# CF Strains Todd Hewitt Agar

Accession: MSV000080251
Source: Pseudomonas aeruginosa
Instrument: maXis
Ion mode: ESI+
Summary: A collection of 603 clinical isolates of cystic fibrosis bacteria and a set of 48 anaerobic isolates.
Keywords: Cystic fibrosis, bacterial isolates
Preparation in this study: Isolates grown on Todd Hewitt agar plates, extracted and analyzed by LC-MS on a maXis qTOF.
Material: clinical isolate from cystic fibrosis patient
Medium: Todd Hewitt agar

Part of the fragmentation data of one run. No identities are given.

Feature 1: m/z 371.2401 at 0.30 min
mz[118.0864]=68 mz[129.1048]=5 mz[140.0681]=34 mz[167.1162]=19 mz[194.1257]=19 mz[195.1122]=100 mz[196.1156]=10 mz[212.1357]=5 mz[237.1324]=5 mz[254.1605]=75 mz[255.1628]=7 mz[257.1015]=9

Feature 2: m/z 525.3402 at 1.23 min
mz[70.9024]=15 mz[101.1055]=15 mz[107.0532]=18 mz[121.8694]=13 mz[126.0554]=24 mz[128.0984]=13 mz[129.1016]=13 mz[136.0735]=16 mz[157.1327]=13 mz[170.0498]=17 mz[172.1065]=13 mz[177.0974]=14 mz[184.8200]=14 mz[194.0455]=13 mz[198.1292]=14 mz[199.1034]=21 mz[201.1262]=23 mz[212.1037]=13 mz[221.0526]=13 mz[221.0911]=13 mz[225.1264]=14 mz[230.1548]=13 mz[244.1642]=50 mz[245.1627]=14 mz[249.0966]=15 mz[289.0717]=13 mz[294.1434]=14 mz[298.1151]=13 mz[301.1653]=13 mz[335.0335]=13 mz[341.2170]=100 mz[342.2181]=33 mz[349.1891]=16 mz[394.1707]=13 mz[407.1183]=13 mz[481.1538]=13

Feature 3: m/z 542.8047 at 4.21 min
mz[115.0843]=26 mz[119.0916]=13 mz[129.0677]=13 mz[136.0734]=22 mz[170.0569]=14 mz[181.1015]=13 mz[184.1503]=21 mz[196.0694]=14 mz[197.1250]=51 mz[212.1005]=35 mz[227.0865]=14 mz[229.1541]=66 mz[230.1150]=19 mz[244.1271]=17 mz[245.1231]=25 mz[263.1369]=78 mz[264.1422]=25 mz[272.1706]=13 mz[286.1403]=13 mz[311.1744]=17 mz[314.1384]=17 mz[319.1360]=13 mz[337.2164]=17 mz[360.1901]=100 mz[361.1906]=25 mz[365.2142]=13 mz[383.1617]=13 mz[398.2482]=16 mz[403.2604]=13 mz[434.1709]=14 mz[444.1818]=15 mz[472.6619]=13 mz[483.1877]=13 mz[499.2114]=17 mz[513.8008]=13 mz[537.5643]=14

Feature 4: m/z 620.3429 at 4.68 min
mz[67.0348]=12 mz[102.0592]=17 mz[116.0654]=14 mz[132.1028]=18 mz[151.0335]=13 mz[155.0841]=17 mz[183.1471]=13 mz[211.1755]=20 mz[217.1320]=20 mz[225.0877]=16 mz[227.1065]=14 mz[229.1512]=29 mz[230.1110]=100 mz[230.1499]=13 mz[245.1280]=21 mz[253.1290]=13 mz[261.1172]=13 mz[261.1396]=14 mz[270.8431]=15 mz[309.2141]=13 mz[357.1083]=18 mz[360.1911]=15 mz[365.2175]=24 mz[366.2043]=13 mz[371.1940]=13 mz[376.2283]=18 mz[399.2064]=15 mz[404.2875]=13 mz[458.2480]=13 mz[459.2060]=17 mz[500.3065]=14 mz[504.1830]=13 mz[517.1234]=14 mz[517.7564]=16 mz[609.3437]=24 mz[610.3470]=22

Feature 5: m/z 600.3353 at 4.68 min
mz[109.9981]=15 mz[110.0690]=15 mz[114.0758]=15 mz[120.0813]=15 mz[140.0702]=16 mz[168.0725]=17 mz[171.1118]=15 mz[200.0676]=15 mz[210.1224]=16 mz[214.9944]=16 mz[217.1407]=21 mz[229.1507]=23 mz[255.1084]=22 mz[263.1351]=53 mz[265.1577]=14 mz[269.0859]=15 mz[274.0786]=16 mz[298.2148]=14 mz[302.9780]=14 mz[315.1677]=20 mz[337.2314]=17 mz[351.1423]=20 mz[360.1968]=100 mz[361.1984]=40 mz[374.7914]=14 mz[385.0791]=16 mz[407.1345]=14 mz[409.2110]=21 mz[416.1003]=15 mz[416.1611]=15 mz[445.2094]=14 mz[449.0557]=15 mz[497.2153]=20 mz[504.2036]=19 mz[515.2715]=16 mz[594.2297]=16

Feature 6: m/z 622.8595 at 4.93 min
mz[102.0678]=19 mz[103.1265]=14 mz[169.1311]=19 mz[183.1477]=49 mz[184.1534]=14 mz[190.0841]=15 mz[211.1422]=62 mz[229.0031]=14 mz[231.0865]=15 mz[239.0997]=15 mz[245.1221]=15 mz[273.1359]=58 mz[279.1681]=36 mz[296.1918]=18 mz[301.1278]=29 mz[310.1801]=16 mz[324.1817]=15 mz[326.2080]=100 mz[329.1725]=16 mz[330.0856]=14 mz[342.1781]=23 mz[368.2740]=15 mz[379.2308]=15 mz[398.1805]=88 mz[473.2743]=24 mz[492.2988]=15 mz[507.2263]=15 mz[511.0391]=15 mz[511.2765]=19 mz[529.7312]=17 mz[540.2747]=15 mz[584.2560]=16 mz[596.3660]=19 mz[607.3558]=17 mz[620.3447]=25 mz[621.3264]=17

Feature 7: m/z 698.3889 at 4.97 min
mz[102.0653]=16 mz[118.0960]=13 mz[124.0784]=18 mz[133.0862]=15 mz[137.0725]=14 mz[147.0799]=16 mz[155.0940]=17 mz[166.0837]=13 mz[168.1052]=19 mz[190.1113]=15 mz[211.1424]=13 mz[229.1556]=25 mz[230.1172]=23 mz[244.1393]=13 mz[248.3005]=13 mz[296.1962]=13 mz[309.6827]=14 mz[343.1641]=13 mz[346.0315]=17 mz[354.0353]=14 mz[372.1023]=15 mz[385.2274]=13 mz[386.1057]=15 mz[398.8776]=13 mz[473.2755]=100 mz[473.3257]=14 mz[474.2806]=19 mz[496.9316]=13 mz[520.3161]=13 mz[522.7351]=14 mz[522.8806]=13 mz[536.4548]=13 mz[568.3210]=14 mz[572.2518]=15 mz[576.5541]=16 mz[635.8036]=14

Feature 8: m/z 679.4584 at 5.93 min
mz[127.0410]=8 mz[142.9791]=7 mz[154.9827]=7 mz[163.0897]=8 mz[175.0374]=8 mz[211.1034]=8 mz[227.1206]=6 mz[233.1702]=8 mz[279.0045]=9 mz[292.2171]=7 mz[335.2960]=6 mz[337.0309]=6 mz[338.9643]=9 mz[354.9525]=7 mz[356.2195]=9 mz[356.9027]=8 mz[373.8686]=7 mz[373.9262]=6 mz[407.0826]=6 mz[412.3015]=8 mz[437.1842]=6 mz[455.9786]=8 mz[461.3088]=6 mz[470.2241]=9 mz[520.7510]=11 mz[520.9552]=7 mz[526.9983]=8 mz[536.8420]=9 mz[547.9813]=7 mz[549.6766]=7 mz[551.3977]=12 mz[569.1083]=6 mz[569.1843]=6 mz[646.3185]=9 mz[671.1088]=6 mz[679.4583]=100

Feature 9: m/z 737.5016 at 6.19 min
mz[101.0018]=14 mz[144.0438]=13 mz[162.9934]=12 mz[175.0297]=9 mz[177.0396]=11 mz[185.1287]=14 mz[247.1088]=10 mz[249.0313]=12 mz[281.1273]=12 mz[300.0961]=14 mz[316.1890]=10 mz[319.0943]=13 mz[321.9951]=9 mz[323.3056]=9 mz[324.3251]=10 mz[325.3175]=10 mz[332.1582]=11 mz[354.2379]=16 mz[355.3013]=11 mz[400.1856]=10 mz[433.8740]=12 mz[437.1952]=41 mz[439.1927]=13 mz[457.0070]=9 mz[514.9836]=10 mz[548.8432]=15 mz[551.0203]=13 mz[554.1045]=12 mz[558.1033]=12 mz[565.5248]=9 mz[567.0242]=9 mz[582.7964]=10 mz[593.2232]=12 mz[610.0748]=9 mz[665.4924]=13 mz[737.5023]=100

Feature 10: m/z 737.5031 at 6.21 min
mz[131.0033]=25 mz[133.0827]=11 mz[149.0176]=10 mz[151.0118]=9 mz[206.0649]=13 mz[222.9814]=8 mz[225.2402]=9 mz[233.1704]=10 mz[242.1743]=9 mz[292.1358]=14 mz[295.9674]=12 mz[321.0860]=10 mz[321.1893]=10 mz[323.2976]=10 mz[365.2220]=11 mz[371.2367]=14 mz[398.2869]=9 mz[403.6888]=9 mz[437.1936]=28 mz[437.2884]=14 mz[438.2022]=35 mz[439.1362]=11 mz[446.5450]=9 mz[461.8260]=13 mz[463.8147]=10 mz[497.8146]=10 mz[559.0569]=9 mz[567.2608]=9 mz[571.0739]=10 mz[608.1563]=12 mz[672.8873]=11 mz[677.0914]=9 mz[679.0741]=10 mz[720.6746]=9 mz[733.2059]=9 mz[737.5000]=100

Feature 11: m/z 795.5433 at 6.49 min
mz[118.0896]=7 mz[134.9791]=8 mz[135.0022]=8 mz[150.9775]=10 mz[155.0794]=10 mz[175.1402]=7 mz[233.1704]=9 mz[244.9991]=8 mz[250.1745]=6 mz[264.0942]=8 mz[302.8781]=6 mz[418.0374]=7 mz[498.9685]=10 mz[501.9882]=6 mz[511.2324]=8 mz[519.4866]=6 mz[527.9529]=10 mz[538.0822]=6 mz[542.0320]=8 mz[571.9863]=6 mz[602.0143]=7 mz[614.8221]=6 mz[649.2789]=6 mz[660.4044]=9 mz[665.3538]=6 mz[677.6243]=6 mz[683.2766]=7 mz[686.1324]=7 mz[686.4658]=8 mz[695.0972]=6 mz[707.8915]=7 mz[734.4282]=8 mz[751.2296]=7 mz[781.8240]=9 mz[792.1187]=6 mz[795.5435]=100

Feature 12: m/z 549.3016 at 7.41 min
mz[97.1042]=17 mz[104.9982]=13 mz[142.9672]=12 mz[149.0144]=14 mz[158.9953]=13 mz[162.0453]=11 mz[175.0347]=9 mz[188.9783]=21 mz[209.1208]=12 mz[214.0307]=11 mz[233.1122]=20 mz[254.8748]=10 mz[257.2575]=8 mz[282.9331]=8 mz[286.1119]=8 mz[317.8557]=10 mz[333.1335]=9 mz[371.1596]=10 mz[371.4201]=14 mz[373.1730]=13 mz[373.9492]=12 mz[378.9866]=10 mz[379.1697]=100 mz[379.7804]=9 mz[380.1714]=24 mz[381.0561]=8 mz[381.1803]=10 mz[450.0464]=13 mz[451.1224]=8 mz[456.2077]=9 mz[478.0458]=9 mz[503.3694]=11 mz[505.3784]=13 mz[547.2927]=8 mz[547.3531]=16 mz[549.3038]=23

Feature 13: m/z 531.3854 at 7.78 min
mz[149.0392]=12 mz[162.0503]=15 mz[164.9200]=12 mz[171.0662]=18 mz[174.1285]=10 mz[175.0347]=12 mz[176.0355]=12 mz[176.0630]=15 mz[197.0981]=8 mz[204.0662]=10 mz[206.0018]=12 mz[235.1382]=10 mz[239.8777]=12 mz[243.2858]=11 mz[243.9094]=11 mz[252.8254]=10 mz[283.2541]=10 mz[286.1824]=10 mz[288.1498]=11 mz[321.2280]=10 mz[337.1657]=11 mz[343.2119]=11 mz[344.2107]=10 mz[346.2422]=13 mz[349.2375]=11 mz[361.0910]=14 mz[367.1566]=13 mz[371.1671]=12 mz[379.1800]=13 mz[393.0113]=10 mz[412.9877]=13 mz[428.9843]=12 mz[437.0467]=10 mz[455.8424]=12 mz[461.4793]=9 mz[531.3860]=100

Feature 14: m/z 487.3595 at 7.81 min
mz[120.0788]=8 mz[157.9918]=8 mz[164.9380]=6 mz[167.0202]=9 mz[177.0606]=7 mz[191.0088]=10 mz[221.0766]=8 mz[250.8791]=16 mz[267.0421]=9 mz[267.9622]=10 mz[287.8431]=9 mz[299.0979]=6 mz[313.2053]=9 mz[339.9753]=6 mz[353.2953]=8 mz[365.0459]=15 mz[367.3169]=11 mz[368.2853]=8 mz[371.1555]=10 mz[373.1924]=12 mz[376.8073]=11 mz[391.2811]=11 mz[392.9447]=13 mz[399.2354]=9 mz[413.1658]=8 mz[438.9943]=8 mz[468.1744]=11 mz[487.3608]=100

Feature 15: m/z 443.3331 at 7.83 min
mz[82.0525]=8 mz[95.0815]=9 mz[102.0914]=10 mz[103.0901]=8 mz[115.0290]=7 mz[116.0697]=11 mz[131.0333]=7 mz[164.9303]=9 mz[169.0145]=10 mz[175.0584]=6 mz[199.1239]=8 mz[201.1460]=7 mz[206.0133]=11 mz[211.0051]=10 mz[241.0183]=7 mz[251.1813]=11 mz[273.2269]=9 mz[283.2707]=9 mz[284.2653]=7 mz[301.1299]=8 mz[301.2849]=7 mz[324.2315]=7 mz[340.3106]=11 mz[341.1967]=9 mz[341.2224]=7 mz[341.3224]=8 mz[356.2569]=9 mz[360.0831]=9 mz[390.2889]=11 mz[427.2321]=9 mz[430.0762]=7 mz[430.2287]=12 mz[440.4016]=9 mz[441.1375]=8 mz[441.4089]=14 mz[443.3342]=100

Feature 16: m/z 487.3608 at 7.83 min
mz[158.9727]=9 mz[162.1288]=9 mz[182.0577]=10 mz[187.0755]=12 mz[194.9106]=10 mz[195.0188]=9 mz[200.1267]=5 mz[227.1055]=15 mz[267.9132]=13 mz[275.1328]=12 mz[282.8260]=7 mz[286.1926]=10 mz[301.0882]=9 mz[321.2280]=10 mz[337.8816]=11 mz[338.9897]=8 mz[341.1931]=12 mz[351.1721]=8 mz[358.1467]=6 mz[361.3026]=16 mz[371.1710]=7 mz[373.1844]=9 mz[389.1743]=7 mz[394.2261]=14 mz[417.7077]=7 mz[429.2438]=10 mz[442.7464]=18 mz[451.1181]=10 mz[451.2828]=9 mz[461.2616]=9 mz[485.2881]=12 mz[485.3363]=7 mz[485.4545]=12 mz[487.3594]=100

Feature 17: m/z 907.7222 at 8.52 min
mz[87.0420]=9 mz[132.1004]=8 mz[154.0781]=11 mz[177.1503]=8 mz[193.7742]=10 mz[226.9496]=10 mz[243.1182]=10 mz[266.8695]=7 mz[274.0093]=8 mz[353.2762]=7 mz[371.8183]=7 mz[463.3429]=7 mz[464.3062]=8 mz[465.3543]=100 mz[466.3521]=38 mz[466.4591]=7 mz[466.8059]=8 mz[466.9186]=8 mz[467.3661]=8 mz[468.3502]=8 mz[469.1335]=9 mz[519.2612]=7 mz[537.4910]=7 mz[549.1074]=8 mz[551.3457]=7 mz[574.8986]=7 mz[604.0195]=10 mz[653.4177]=7 mz[673.2469]=9 mz[677.7782]=9 mz[681.4318]=7 mz[729.0600]=8 mz[750.7922]=8 mz[866.3402]=7 mz[868.1667]=7 mz[904.3243]=10

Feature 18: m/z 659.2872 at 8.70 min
mz[97.1004]=11 mz[138.9082]=11 mz[166.9793]=13 mz[169.0950]=15 mz[213.0955]=12 mz[243.8416]=14 mz[245.1082]=11 mz[259.0113]=14 mz[333.0251]=15 mz[363.1192]=11 mz[383.1433]=11 mz[413.3117]=11 mz[420.2393]=11 mz[439.1988]=21 mz[442.4377]=12 mz[444.0113]=11 mz[458.2317]=14 mz[495.2581]=29 mz[495.2651]=29 mz[496.2857]=11 mz[497.3136]=11 mz[499.1640]=10 mz[525.3436]=16 mz[534.3444]=10 mz[539.6929]=13 mz[547.6934]=12 mz[551.3268]=30 mz[553.7395]=12 mz[563.3803]=11 mz[581.2281]=11 mz[582.2542]=17 mz[602.3608]=16 mz[607.3956]=14 mz[628.9758]=12 mz[639.2960]=13 mz[659.2867]=100

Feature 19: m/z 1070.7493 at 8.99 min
mz[94.0222]=10 mz[143.9458]=13 mz[178.1252]=11 mz[206.1474]=15 mz[208.1617]=12 mz[220.1748]=12 mz[221.1090]=9 mz[221.1756]=39 mz[236.1600]=20 mz[249.1763]=12 mz[250.1781]=19 mz[250.7404]=14 mz[251.1744]=16 mz[253.1620]=9 mz[259.1645]=10 mz[265.1578]=11 mz[266.1674]=12 mz[294.1685]=9 mz[334.3090]=9 mz[335.3177]=10 mz[357.8233]=10 mz[362.3038]=21 mz[405.3461]=16 mz[408.3077]=23 mz[408.3629]=12 mz[409.3120]=10 mz[419.1188]=9 mz[469.3664]=9 mz[631.5451]=9 mz[682.4861]=10 mz[685.1946]=10 mz[685.4374]=100 mz[686.4371]=24 mz[687.4410]=19 mz[741.5397]=9 mz[1055.5049]=10

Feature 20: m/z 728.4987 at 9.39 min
mz[685.4352]=100 mz[686.4391]=53 mz[687.4410]=15 mz[728.4945]=9

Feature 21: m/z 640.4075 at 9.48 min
mz[87.0414]=55 mz[107.9664]=22 mz[117.0892]=22 mz[120.0766]=25 mz[171.0182]=30 mz[175.1259]=21 mz[200.1174]=27 mz[203.1271]=44 mz[205.1069]=20 mz[208.8937]=23 mz[215.1605]=23 mz[217.1831]=23 mz[219.1181]=24 mz[221.1473]=27 mz[261.1653]=22 mz[287.1790]=29 mz[288.1869]=28 mz[309.9066]=27 mz[319.2003]=24 mz[336.1918]=24 mz[371.2476]=23 mz[394.7828]=20 mz[444.7145]=20 mz[481.8389]=24 mz[533.3433]=21 mz[552.3640]=24 mz[553.3129]=25 mz[561.0979]=23 mz[580.4270]=22 mz[597.2186]=22 mz[625.4796]=20 mz[631.4150]=22 mz[638.5283]=22 mz[640.4066]=100

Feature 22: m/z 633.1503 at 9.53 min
mz[116.1041]=15 mz[117.0851]=12 mz[157.0886]=14 mz[158.9603]=11 mz[162.0556]=15 mz[176.0701]=14 mz[211.0932]=12 mz[223.0585]=17 mz[225.0765]=14 mz[242.8491]=12 mz[251.1879]=11 mz[259.2896]=11 mz[264.1264]=14 mz[283.0203]=17 mz[285.0130]=19 mz[286.0214]=12 mz[292.9756]=14 mz[341.2419]=14 mz[350.1600]=15 mz[355.0718]=17 mz[359.0304]=12 mz[360.0238]=15 mz[369.3850]=12 mz[371.2289]=13 mz[398.9774]=13 mz[411.3174]=15 mz[452.3228]=11 mz[459.0490]=12 mz[460.2630]=12 mz[475.3769]=15 mz[477.3293]=12 mz[572.3810]=14 mz[587.3306]=11 mz[631.3936]=26 mz[631.4422]=12 mz[633.1528]=100

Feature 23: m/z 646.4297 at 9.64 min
mz[95.0836]=10 mz[108.0886]=12 mz[137.0147]=11 mz[159.9797]=10 mz[163.0950]=9 mz[176.1494]=12 mz[196.1119]=11 mz[207.1341]=15 mz[223.1018]=10 mz[233.1372]=10 mz[234.1495]=12 mz[234.1718]=11 mz[266.1337]=12 mz[278.1381]=10 mz[280.1555]=16 mz[306.1358]=11 mz[309.1310]=10 mz[337.2177]=10 mz[362.1504]=10 mz[389.2145]=11 mz[425.2180]=11 mz[471.2446]=12 mz[491.0740]=12 mz[534.3083]=23 mz[535.3159]=18 mz[559.4006]=10 mz[584.3747]=10 mz[586.4138]=29 mz[587.4140]=17 mz[588.4033]=11 mz[611.4361]=13 mz[624.1048]=10 mz[643.4327]=13 mz[643.9365]=11 mz[644.4177]=35 mz[646.4344]=100

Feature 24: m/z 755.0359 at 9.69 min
mz[87.1013]=31 mz[115.0768]=31 mz[117.0908]=64 mz[133.1031]=39 mz[158.1115]=35 mz[159.1431]=35 mz[175.1332]=63 mz[186.1187]=77 mz[195.0005]=31 mz[203.1243]=39 mz[215.1429]=39 mz[215.1779]=31 mz[233.1734]=100 mz[236.7351]=34 mz[244.1640]=39 mz[251.1875]=39 mz[273.2103]=39 mz[291.2194]=59 mz[301.1087]=32 mz[302.7094]=67 mz[324.1740]=37 mz[349.2485]=39 mz[368.2619]=32 mz[389.2384]=33 mz[415.8000]=32 mz[418.2764]=38 mz[488.3230]=32 mz[607.3968]=51 mz[663.4538]=32 mz[669.4361]=34 mz[686.4254]=34 mz[732.5639]=34 mz[751.5605]=32 mz[752.4778]=55 mz[752.5503]=50 mz[755.0470]=34

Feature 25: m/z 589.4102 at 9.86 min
mz[133.0852]=10 mz[152.1108]=11 mz[157.1262]=10 mz[171.1227]=12 mz[177.0953]=16 mz[179.9027]=11 mz[184.8883]=23 mz[190.1201]=10 mz[197.1155]=11 mz[198.1103]=8 mz[199.1306]=100 mz[200.1324]=13 mz[277.1884]=13 mz[301.1339]=10 mz[320.1538]=11 mz[324.2217]=10 mz[333.3303]=8 mz[348.1510]=9 mz[361.1970]=13 mz[386.8377]=8 mz[413.2617]=16 mz[415.2706]=12 mz[417.2621]=10 mz[419.2339]=10 mz[425.3412]=9 mz[446.2852]=12 mz[459.2414]=10 mz[459.3210]=9 mz[460.3156]=9 mz[497.2780]=20 mz[534.3680]=12 mz[554.5358]=11 mz[571.3599]=9 mz[587.3749]=8 mz[587.4520]=9 mz[587.5541]=8

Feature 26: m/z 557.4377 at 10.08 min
mz[55.0617]=7 mz[177.1110]=9 mz[184.8871]=9 mz[226.9441]=9 mz[231.1048]=6 mz[254.1331]=8 mz[266.2600]=8 mz[270.8175]=7 mz[296.8985]=6 mz[309.2042]=6 mz[311.2946]=6 mz[320.9365]=7 mz[328.2608]=6 mz[348.1840]=6 mz[352.8138]=7 mz[380.8588]=7 mz[387.1715]=7 mz[394.2860]=8 mz[417.1844]=7 mz[422.3122]=7 mz[428.2855]=8 mz[430.3738]=7 mz[446.1713]=9 mz[464.4145]=6 mz[467.4139]=6 mz[471.3288]=7 mz[481.3033]=7 mz[500.5063]=7 mz[502.4295]=7 mz[512.3210]=7 mz[513.3455]=9 mz[535.1397]=7 mz[536.8610]=10 mz[554.3674]=13 mz[554.8769]=6 mz[557.4382]=100

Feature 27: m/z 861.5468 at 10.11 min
mz[147.0459]=8 mz[156.0956]=10 mz[163.1122]=7 mz[205.1167]=9 mz[220.1814]=8 mz[258.1570]=9 mz[329.2401]=9 mz[336.1330]=9 mz[374.1561]=7 mz[415.1729]=74 mz[416.1758]=22 mz[417.1587]=7 mz[471.2332]=100 mz[471.8367]=8 mz[472.2412]=28 mz[527.2988]=71 mz[528.3005]=18 mz[529.3007]=10 mz[563.2266]=31 mz[563.3077]=9 mz[564.2342]=11 mz[565.2628]=7 mz[566.2700]=9 mz[581.2391]=55 mz[582.2421]=12 mz[583.3630]=13 mz[584.3548]=13 mz[619.2860]=31 mz[620.2841]=11 mz[637.3082]=14 mz[675.3450]=20 mz[676.3569]=11 mz[693.3566]=13 mz[731.4150]=17 mz[749.4249]=7 mz[787.4454]=8

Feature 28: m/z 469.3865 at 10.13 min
mz[95.0834]=3 mz[162.9043]=3 mz[165.8071]=2 mz[172.1171]=3 mz[173.0181]=3 mz[184.8824]=3 mz[185.8838]=3 mz[187.0103]=2 mz[195.1327]=2 mz[212.2284]=3 mz[212.2661]=2 mz[215.1256]=2 mz[222.0500]=2 mz[232.2815]=3 mz[242.9666]=2 mz[244.1114]=2 mz[248.9996]=3 mz[254.1422]=3 mz[255.2431]=2 mz[284.9060]=2 mz[287.1721]=3 mz[344.9858]=3 mz[389.3509]=2 mz[418.9031]=2 mz[427.6761]=2 mz[450.1940]=4 mz[466.3455]=3 mz[466.5239]=2 mz[467.2541]=3 mz[469.3850]=100

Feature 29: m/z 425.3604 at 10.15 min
mz[90.9806]=5 mz[140.9849]=4 mz[149.1319]=6 mz[151.0926]=5 mz[176.1310]=3 mz[177.1588]=3 mz[179.7827]=3 mz[181.0831]=4 mz[184.8866]=3 mz[190.8993]=6 mz[215.0591]=3 mz[233.1980]=5 mz[235.9962]=6 mz[237.0479]=4 mz[252.0839]=5 mz[259.0500]=5 mz[267.1108]=7 mz[284.0818]=5 mz[292.7515]=3 mz[298.9541]=4 mz[301.1270]=3 mz[315.7370]=4 mz[324.9343]=4 mz[330.9354]=5 mz[342.7232]=8 mz[342.9183]=5 mz[365.1909]=5 mz[385.0606]=4 mz[398.1207]=3 mz[406.0453]=4 mz[412.0480]=7 mz[420.2561]=5 mz[422.3779]=4 mz[423.3467]=4 mz[423.6700]=6 mz[425.3612]=100

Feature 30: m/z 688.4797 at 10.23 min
mz[100.1148]=15 mz[117.0938]=15 mz[131.0336]=16 mz[157.1245]=23 mz[175.1588]=14 mz[203.1259]=14 mz[209.0120]=15 mz[215.1611]=14 mz[233.8967]=16 mz[234.1552]=20 mz[247.2028]=16 mz[251.0900]=40 mz[255.1547]=18 mz[261.1435]=16 mz[269.1007]=18 mz[294.1545]=16 mz[353.2361]=14 mz[353.2772]=20 mz[357.1363]=18 mz[360.0953]=14 mz[480.3358]=14 mz[481.8227]=15 mz[482.2941]=17 mz[487.8150]=16 mz[516.3293]=16 mz[523.4729]=14 mz[566.7407]=15 mz[576.3388]=16 mz[579.3141]=30 mz[613.3892]=15 mz[629.4558]=15 mz[632.4311]=14 mz[685.4352]=100 mz[686.4429]=67 mz[686.7790]=17 mz[688.4730]=65

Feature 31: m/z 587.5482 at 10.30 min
mz[80.9454]=19 mz[130.1591]=14 mz[157.0789]=16 mz[179.1090]=15 mz[181.9509]=15 mz[184.8895]=16 mz[186.0822]=14 mz[190.9076]=18 mz[191.1054]=18 mz[221.1125]=17 mz[233.0159]=15 mz[233.9363]=18 mz[244.8425]=14 mz[249.1100]=18 mz[257.9186]=13 mz[260.8385]=18 mz[271.2465]=17 mz[283.2833]=14 mz[285.8135]=16 mz[335.2166]=29 mz[357.2492]=15 mz[364.1698]=16 mz[365.1188]=17 mz[381.2162]=15 mz[419.0711]=16 mz[421.3286]=15 mz[459.3343]=21 mz[459.4246]=15 mz[472.1108]=15 mz[505.2233]=14 mz[531.3721]=14 mz[557.4842]=17 mz[571.4976]=15 mz[585.3675]=14 mz[585.4252]=26 mz[587.5535]=100

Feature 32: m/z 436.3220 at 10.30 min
mz[82.9410]=12 mz[135.0012]=12 mz[149.0227]=10 mz[159.1135]=10 mz[170.9641]=8 mz[184.8873]=17 mz[185.8870]=7 mz[197.0345]=9 mz[203.0401]=7 mz[209.0150]=10 mz[213.0145]=12 mz[234.9957]=7 mz[236.0513]=6 mz[240.2357]=10 mz[241.0004]=7 mz[246.2286]=7 mz[258.1294]=14 mz[276.3120]=10 mz[278.2618]=9 mz[286.0017]=8 mz[307.2605]=8 mz[309.2115]=8 mz[323.2559]=11 mz[334.0856]=8 mz[342.1678]=7 mz[368.9655]=9 mz[379.6768]=13 mz[380.2464]=7 mz[386.1264]=8 mz[386.9980]=12 mz[389.1911]=7 mz[419.4211]=9 mz[420.3214]=12 mz[421.2921]=7 mz[433.3529]=9 mz[436.3210]=100

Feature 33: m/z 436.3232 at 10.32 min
mz[96.8560]=8 mz[109.0997]=7 mz[110.1050]=12 mz[134.9980]=11 mz[149.0205]=9 mz[162.0182]=8 mz[175.0329]=8 mz[180.1937]=9 mz[184.8905]=8 mz[184.9778]=8 mz[185.8819]=9 mz[196.0065]=9 mz[199.1249]=8 mz[200.1754]=7 mz[203.0631]=13 mz[204.0842]=8 mz[217.0113]=9 mz[230.1454]=13 mz[240.9669]=7 mz[270.9785]=8 mz[313.1748]=7 mz[318.6764]=8 mz[349.3730]=11 mz[351.2930]=10 mz[357.1408]=7 mz[368.1913]=7 mz[369.6805]=9 mz[371.1727]=9 mz[379.6968]=8 mz[414.3036]=7 mz[417.3237]=8 mz[420.2854]=10 mz[422.2929]=7 mz[434.3267]=7 mz[434.3681]=8 mz[436.3234]=100

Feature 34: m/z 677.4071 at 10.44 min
mz[90.9822]=13 mz[132.1004]=11 mz[151.0725]=15 mz[175.0320]=15 mz[178.1996]=11 mz[198.8658]=11 mz[204.9787]=10 mz[230.0839]=13 mz[231.1345]=13 mz[244.1857]=13 mz[255.1539]=19 mz[268.8199]=15 mz[284.8163]=25 mz[294.2763]=12 mz[294.7539]=13 mz[358.7600]=14 mz[363.1714]=11 mz[393.2831]=12 mz[406.8375]=11 mz[419.8798]=16 mz[484.3029]=13 mz[493.0172]=11 mz[495.0187]=11 mz[524.5726]=14 mz[526.3452]=11 mz[545.3499]=14 mz[549.0608]=11 mz[549.3497]=13 mz[552.2890]=11 mz[608.4050]=11 mz[623.4326]=16 mz[673.5151]=12 mz[674.3925]=10 mz[675.4339]=12 mz[675.5336]=24 mz[677.4117]=100

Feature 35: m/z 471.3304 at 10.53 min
mz[95.0837]=12 mz[106.0706]=15 mz[107.0886]=14 mz[115.0571]=11 mz[132.9866]=9 mz[135.0001]=9 mz[144.0821]=11 mz[155.0524]=15 mz[162.0483]=11 mz[162.9022]=12 mz[184.8855]=11 mz[192.1456]=10 mz[215.1058]=15 mz[250.1748]=11 mz[270.2455]=9 mz[279.7361]=13 mz[282.0584]=9 mz[310.9793]=11 mz[314.2094]=8 mz[332.2749]=9 mz[333.0073]=12 mz[369.2252]=9 mz[398.3350]=11 mz[423.2691]=9 mz[425.3371]=11 mz[426.2929]=11 mz[430.3083]=10 mz[431.3440]=11 mz[454.4442]=11 mz[455.5298]=12 mz[456.3660]=14 mz[468.3647]=9 mz[468.4034]=9 mz[469.3461]=11 mz[469.3879]=15 mz[471.3248]=100

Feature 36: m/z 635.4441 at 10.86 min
mz[132.9858]=29 mz[135.0779]=13 mz[145.0853]=11 mz[149.1141]=12 mz[158.9633]=11 mz[176.0641]=14 mz[184.0583]=14 mz[192.0426]=11 mz[195.0988]=13 mz[200.9510]=12 mz[217.0800]=11 mz[226.9671]=11 mz[309.1259]=11 mz[327.9065]=12 mz[346.7779]=16 mz[354.3411]=11 mz[371.2083]=14 mz[383.2429]=13 mz[399.3611]=12 mz[409.1754]=11 mz[416.9633]=13 mz[425.9130]=14 mz[430.9866]=12 mz[467.1926]=12 mz[467.2632]=15 mz[475.2537]=13 mz[475.3317]=17 mz[521.3162]=24 mz[522.3167]=11 mz[523.3225]=13 mz[537.3148]=16 mz[632.5779]=14 mz[632.7479]=15 mz[632.9279]=11 mz[633.4319]=100 mz[635.4462]=55

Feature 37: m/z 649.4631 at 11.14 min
mz[90.9821]=8 mz[161.0193]=7 mz[165.0449]=7 mz[176.0643]=13 mz[176.0828]=9 mz[185.0821]=8 mz[189.1256]=8 mz[211.0585]=10 mz[222.9689]=7 mz[223.1708]=8 mz[224.0001]=9 mz[229.1138]=8 mz[240.1453]=7 mz[249.0870]=8 mz[261.1039]=8 mz[264.2744]=7 mz[301.2120]=8 mz[311.0026]=9 mz[337.1032]=7 mz[342.3061]=8 mz[350.1553]=7 mz[352.7940]=8 mz[359.1401]=8 mz[371.2088]=11 mz[404.4069]=9 mz[426.2418]=8 mz[445.2717]=7 mz[533.3368]=7 mz[535.3184]=7 mz[537.3376]=11 mz[538.3384]=10 mz[540.4350]=8 mz[626.2298]=8 mz[646.4082]=7 mz[647.4444]=55 mz[649.4639]=100

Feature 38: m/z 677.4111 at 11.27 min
mz[120.0593]=14 mz[175.9592]=10 mz[176.0595]=10 mz[186.1280]=12 mz[216.9198]=16 mz[240.0442]=14 mz[250.8823]=9 mz[254.8718]=10 mz[258.9471]=11 mz[261.1688]=9 mz[266.3084]=9 mz[281.2438]=10 mz[325.2563]=10 mz[328.1705]=10 mz[328.9799]=12 mz[342.8735]=9 mz[346.7755]=9 mz[357.0944]=9 mz[377.8925]=12 mz[405.9965]=12 mz[409.9436]=10 mz[476.0401]=10 mz[483.3810]=9 mz[510.2573]=11 mz[533.3197]=9 mz[541.0233]=10 mz[595.5103]=10 mz[608.3895]=11 mz[614.6247]=11 mz[624.3969]=10 mz[661.9530]=11 mz[674.5295]=13 mz[675.4690]=10 mz[675.5095]=9 mz[675.5522]=11 mz[677.4045]=100

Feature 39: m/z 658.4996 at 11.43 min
mz[93.0685]=6 mz[125.0634]=6 mz[133.9921]=6 mz[134.0197]=7 mz[179.0764]=8 mz[217.0014]=6 mz[218.0716]=8 mz[225.0721]=12 mz[237.1115]=6 mz[311.0063]=6 mz[320.1954]=6 mz[336.8071]=7 mz[352.9026]=6 mz[371.1747]=7 mz[388.9585]=8 mz[389.2408]=7 mz[432.2404]=9 mz[433.2356]=6 mz[467.3612]=8 mz[529.4969]=7 mz[544.3555]=24 mz[544.4033]=6 mz[545.3610]=12 mz[546.3714]=10 mz[546.4740]=6 mz[547.3759]=6 mz[549.3404]=13 mz[588.9398]=6 mz[589.4753]=7 mz[601.4544]=10 mz[602.4474]=7 mz[603.4529]=6 mz[631.3648]=7 mz[656.4842]=26 mz[656.5874]=10 mz[658.4987]=100

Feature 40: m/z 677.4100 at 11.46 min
mz[107.9668]=13 mz[115.9545]=14 mz[129.9891]=16 mz[134.9955]=12 mz[137.0148]=14 mz[145.0886]=15 mz[157.0815]=15 mz[162.0498]=28 mz[175.0090]=12 mz[189.0500]=12 mz[193.0368]=12 mz[206.9166]=12 mz[212.0988]=11 mz[240.2944]=13 mz[260.9029]=13 mz[270.9850]=19 mz[273.1851]=12 mz[285.8137]=15 mz[313.0338]=12 mz[314.2801]=15 mz[336.8056]=12 mz[349.2760]=13 mz[358.0652]=14 mz[400.1704]=12 mz[444.9971]=12 mz[458.2879]=12 mz[460.3116]=12 mz[509.0558]=12 mz[528.9594]=13 mz[609.4770]=14 mz[641.4827]=14 mz[664.4581]=14 mz[673.5231]=13 mz[675.4572]=22 mz[675.5142]=12 mz[677.4082]=100
